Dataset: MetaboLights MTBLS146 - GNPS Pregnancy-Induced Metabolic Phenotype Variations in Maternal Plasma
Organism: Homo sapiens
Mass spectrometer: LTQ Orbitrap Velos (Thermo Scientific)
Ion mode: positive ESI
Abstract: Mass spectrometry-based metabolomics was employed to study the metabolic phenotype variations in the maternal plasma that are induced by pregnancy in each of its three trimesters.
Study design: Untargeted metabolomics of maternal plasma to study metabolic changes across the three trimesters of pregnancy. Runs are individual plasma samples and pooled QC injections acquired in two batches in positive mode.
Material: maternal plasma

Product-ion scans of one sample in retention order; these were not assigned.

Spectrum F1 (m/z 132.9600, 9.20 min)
87.032 13
88.022 7
88.933 100
89.979 3
101.027 42
105.057 12
114.994 5

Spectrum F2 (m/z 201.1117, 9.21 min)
101.120 4
111.097 28
129.068 86
147.106 8
155.088 5
157.060 3
169.046 6
171.016 5
173.092 4
183.103 100
184.081 2

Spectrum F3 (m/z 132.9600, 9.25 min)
86.051 7
87.045 10
88.933 100
90.076 3
101.043 42
105.088 14
115.108 2

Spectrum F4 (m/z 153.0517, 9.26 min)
97.093 5
107.108 14
121.083 100
123.094 7
125.081 43
135.057 69
136.136 8
139.109 7

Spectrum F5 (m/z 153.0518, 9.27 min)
83.098 4
93.087 9
97.086 4
109.095 9
121.033 100
123.059 5
125.081 43
135.053 69
136.109 5

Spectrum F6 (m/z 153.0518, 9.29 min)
93.111 8
95.072 6
107.146 15
109.089 7
111.106 15
121.055 100
123.089 6
125.110 34
135.080 64
136.149 5
139.064 6
145.101 3

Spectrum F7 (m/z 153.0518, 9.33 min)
83.094 3
97.055 5
107.115 12
111.105 16
121.072 100
123.079 3
125.074 37
135.076 69
136.096 8
139.133 9

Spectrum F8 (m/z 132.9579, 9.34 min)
87.074 11
88.108 5
88.984 100
89.980 2
97.099 2
101.013 51
105.077 15
115.075 3

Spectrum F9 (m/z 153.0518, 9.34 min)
79.051 2
81.109 2
93.086 8
95.092 4
107.129 15
109.131 6
111.133 11
121.041 100
123.121 3
125.064 40
135.055 67
136.093 4
139.070 8

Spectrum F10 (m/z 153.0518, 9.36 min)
79.093 3
93.075 7
97.077 5
107.080 13
109.078 10
110.084 2
111.099 17
121.035 100
123.040 4
125.069 41
135.090 78
136.075 4
139.082 7

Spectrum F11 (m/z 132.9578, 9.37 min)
86.086 6
87.028 11
89.003 100
90.082 2
101.034 52
105.069 17
115.009 3

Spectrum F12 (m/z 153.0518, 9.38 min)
93.102 9
97.122 7
121.078 100
123.112 3
125.160 37
135.093 73
136.135 5
139.029 9

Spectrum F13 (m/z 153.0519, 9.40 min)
81.117 3
95.111 5
109.125 8
111.150 16
121.101 100
123.072 4
125.100 40
135.107 67
136.145 5
139.149 10

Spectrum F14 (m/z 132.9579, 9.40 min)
87.092 8
88.063 5
89.031 100
90.039 3
101.050 50
105.112 15
115.143 3
119.115 2

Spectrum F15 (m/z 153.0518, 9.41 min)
79.067 3
81.111 3
93.051 8
97.094 5
107.133 13
121.062 100
123.028 4
124.128 2
125.083 35
135.123 69
136.055 4
139.069 10

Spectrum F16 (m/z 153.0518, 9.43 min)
81.071 4
93.092 9
95.120 3
97.081 4
107.141 13
109.030 6
111.101 15
121.026 100
122.979 3
125.056 44
135.135 61
136.110 5
139.030 11

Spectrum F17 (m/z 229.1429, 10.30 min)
129.101 38
141.091 4
147.083 46
183.105 3
185.156 3
186.136 2
187.137 5
193.128 11
197.067 7
199.046 2
201.158 4
202.164 3
211.137 100

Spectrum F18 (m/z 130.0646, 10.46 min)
58.070 2
83.079 2
84.091 100
85.054 4
85.987 11
86.956 27
97.055 2
99.131 2
101.134 3
102.073 24
103.114 3
112.120 16
113.107 9

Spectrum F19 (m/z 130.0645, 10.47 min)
84.096 100
86.032 10
86.999 24
88.113 7
99.090 3
101.092 3
112.114 18

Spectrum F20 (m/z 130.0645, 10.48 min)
57.908 4
84.056 100
87.066 21
91.123 5
98.080 5
100.135 2
102.137 17
112.114 20
113.151 5

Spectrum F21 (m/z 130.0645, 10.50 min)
73.062 2
84.115 100
85.061 6
86.000 11
87.081 27
98.121 10
99.114 4
101.111 2
103.135 2

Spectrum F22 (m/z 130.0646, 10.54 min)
70.079 5
84.044 100
85.067 8
86.102 14
87.064 26
88.120 11
97.109 2
97.987 10
99.124 5
101.006 3
102.075 23
103.089 3
112.088 21
113.101 18

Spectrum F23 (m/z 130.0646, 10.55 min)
74.096 13
83.088 2
84.090 100
86.994 39
98.084 6
99.132 4
100.012 2
102.042 20
103.057 4
109.075 3
112.145 23
113.106 13
116.076 2

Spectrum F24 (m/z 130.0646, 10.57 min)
84.077 100
85.105 7
86.073 12
87.055 40
88.068 14
99.079 9
112.044 22
113.119 13
120.161 2

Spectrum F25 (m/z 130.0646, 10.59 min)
84.057 100
85.113 8
86.078 14
87.051 33
88.107 10
91.115 5
98.074 13
99.108 6
113.097 10

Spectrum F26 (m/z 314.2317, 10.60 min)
144.161 2
153.188 17
171.162 3
255.284 100

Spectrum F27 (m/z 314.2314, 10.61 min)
135.146 11
144.131 2
153.158 18
171.166 3
255.227 100

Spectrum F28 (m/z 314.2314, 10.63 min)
135.139 11
153.097 18
171.121 3
255.194 100

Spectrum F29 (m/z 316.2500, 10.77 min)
144.160 3
255.304 4
256.311 12
257.307 100
298.305 4

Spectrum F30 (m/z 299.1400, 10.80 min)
211.169 6
212.151 6
226.185 13
238.199 7
239.203 16
240.205 21
254.210 17
255.236 16
257.218 16
271.241 100
272.320 8
281.260 11
282.207 16
284.190 28

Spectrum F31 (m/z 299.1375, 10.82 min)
212.134 7
226.164 12
238.183 6
239.154 16
240.151 20
254.171 14
255.197 16
256.207 7
257.152 17
271.197 100
272.189 8
281.210 10
282.175 15
284.167 27

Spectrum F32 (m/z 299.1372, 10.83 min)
212.163 8
226.151 13
238.202 7
239.183 19
240.189 21
254.204 17
255.204 15
256.195 8
257.212 16
271.196 100
272.207 11
281.244 10
282.181 15
284.208 26

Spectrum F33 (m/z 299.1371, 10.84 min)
212.159 8
226.179 13
238.192 8
239.195 18
240.197 23
254.198 16
255.228 16
256.182 7
257.198 16
271.213 100
272.240 13
281.242 10
282.222 17
284.202 27

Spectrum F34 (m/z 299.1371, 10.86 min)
212.159 8
226.169 12
238.180 7
239.212 19
240.185 22
254.218 15
255.241 15
256.208 7
257.206 15
271.242 100
272.208 14
281.241 10
282.204 15
284.227 26

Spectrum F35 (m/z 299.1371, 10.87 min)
212.149 8
226.188 11
238.215 7
239.191 17
240.202 18
254.216 15
255.244 17
256.212 8
257.242 19
271.257 100
272.230 12
281.280 11
282.226 14
284.212 25

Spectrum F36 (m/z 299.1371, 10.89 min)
212.141 7
225.131 7
226.143 12
239.154 17
240.188 18
253.175 6
254.176 14
255.218 15
257.205 16
271.187 100
272.233 12
281.233 10
282.193 14
284.165 25

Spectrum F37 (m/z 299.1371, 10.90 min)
212.166 8
226.154 13
238.202 8
239.202 17
240.199 20
254.190 16
255.208 18
256.216 7
257.194 19
271.233 100
272.223 12
281.264 11
282.235 16
284.211 25

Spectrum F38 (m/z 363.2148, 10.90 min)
121.092 13
249.247 8
251.275 8
267.284 32
269.286 15
279.278 8
281.271 17
285.288 9
291.292 18
297.286 22
309.295 63
315.265 10
327.337 100
345.309 60

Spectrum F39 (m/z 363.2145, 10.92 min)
121.072 11
241.176 9
249.177 8
251.237 9
267.245 31
269.258 16
281.257 19
285.256 8
291.260 19
297.267 26
309.251 61
315.293 7
327.277 100
345.287 67

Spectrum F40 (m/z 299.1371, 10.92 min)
198.054 7
212.149 8
226.139 13
239.169 17
240.162 24
254.190 16
255.212 17
256.184 8
257.168 17
271.215 100
272.212 12
281.246 12
282.169 17
284.209 31

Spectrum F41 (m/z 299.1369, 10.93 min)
212.162 8
226.166 12
238.167 8
239.189 16
240.202 21
254.189 18
255.241 17
256.219 8
257.226 18
271.246 100
272.242 12
281.264 15
282.198 16
284.219 28

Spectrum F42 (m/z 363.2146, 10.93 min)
121.115 12
241.173 7
249.226 8
251.228 7
267.270 29
269.240 15
279.339 8
281.241 15
291.285 18
297.234 22
309.287 67
315.373 7
327.321 100
345.308 60

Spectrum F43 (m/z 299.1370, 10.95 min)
212.133 6
226.140 13
238.148 7
239.156 18
240.162 23
254.180 17
255.240 18
256.185 6
257.208 18
271.209 100
272.187 13
281.252 14
282.184 16
284.180 28

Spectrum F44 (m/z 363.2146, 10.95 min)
121.071 11
241.149 8
249.194 9
251.209 8
267.224 29
269.242 16
279.263 9
281.244 15
285.349 8
291.251 19
297.257 23
309.282 57
327.278 100
345.255 62

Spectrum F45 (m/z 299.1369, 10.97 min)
212.152 7
225.135 8
226.139 12
239.156 17
240.183 23
254.189 15
255.222 17
256.170 7
257.189 19
271.225 100
272.297 13
281.249 15
282.209 19
284.206 28

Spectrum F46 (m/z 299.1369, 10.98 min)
212.169 9
225.186 8
226.181 13
238.185 8
239.196 18
240.204 25
254.182 15
255.220 20
257.212 18
271.238 100
272.206 13
281.264 19
282.187 16
284.211 26

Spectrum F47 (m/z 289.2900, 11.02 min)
88.079 26
89.087 4
106.113 100
107.104 13
271.339 13

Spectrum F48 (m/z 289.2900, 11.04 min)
88.121 29
89.110 4
102.134 4
106.125 100
107.110 13

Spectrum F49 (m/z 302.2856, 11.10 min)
103.106 4
104.125 15
131.139 7
132.147 45
150.111 4
173.157 13
183.172 21
201.168 100
202.161 39
220.220 5
228.278 9
246.273 15
284.172 4
285.254 69

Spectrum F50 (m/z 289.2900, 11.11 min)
88.116 38
89.087 3
102.129 19
106.135 100
107.112 9

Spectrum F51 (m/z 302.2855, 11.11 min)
103.129 7
104.096 19
131.137 13
132.136 61
155.144 5
158.177 7
173.151 13
176.163 5
183.158 21
201.195 100
202.173 40
228.282 9
246.265 19
285.249 49

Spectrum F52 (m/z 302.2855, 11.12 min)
103.113 8
104.121 24
131.118 18
132.128 74
150.148 7
158.153 11
173.174 13
176.156 8
183.179 24
201.182 100
202.170 43
228.257 9
246.272 21
285.299 47

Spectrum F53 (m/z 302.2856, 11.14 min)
104.120 27
131.149 18
132.136 84
150.180 7
158.186 11
173.186 15
176.177 10
183.163 24
201.187 100
202.180 43
220.229 4
228.272 10
246.294 16
285.286 39

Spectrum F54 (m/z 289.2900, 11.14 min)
89.112 36
103.137 13
107.104 100
201.242 4
202.232 3
226.289 24
227.275 7
257.265 2
271.976 19

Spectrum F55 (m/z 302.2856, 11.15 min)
103.114 13
104.119 30
131.119 21
132.125 83
150.107 8
158.161 11
173.157 14
176.171 9
183.156 22
201.189 100
202.171 48
228.232 9
246.288 18
285.273 33

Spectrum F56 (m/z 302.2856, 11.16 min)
103.082 11
104.086 28
131.097 23
132.080 86
158.124 12
173.121 15
176.083 10
183.111 25
201.132 100
202.120 40
228.209 8
246.258 19
284.326 8
285.257 33

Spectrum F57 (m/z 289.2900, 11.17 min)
88.125 39
89.119 4
102.134 22
106.132 100
107.096 9
245.309 4
271.342 59

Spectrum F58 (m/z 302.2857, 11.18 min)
103.137 12
104.127 30
131.150 21
132.118 85
150.149 8
158.184 12
173.129 13
183.190 21
201.154 100
202.155 45
228.259 10
246.273 19
284.327 8
285.274 28

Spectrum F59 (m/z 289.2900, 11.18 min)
106.142 100
107.136 4

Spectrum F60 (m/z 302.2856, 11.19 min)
103.104 11
104.083 30
131.138 21
132.098 86
150.120 7
158.151 12
173.160 12
176.124 9
183.153 22
201.165 100
202.143 44
228.233 9
246.281 17
285.234 27
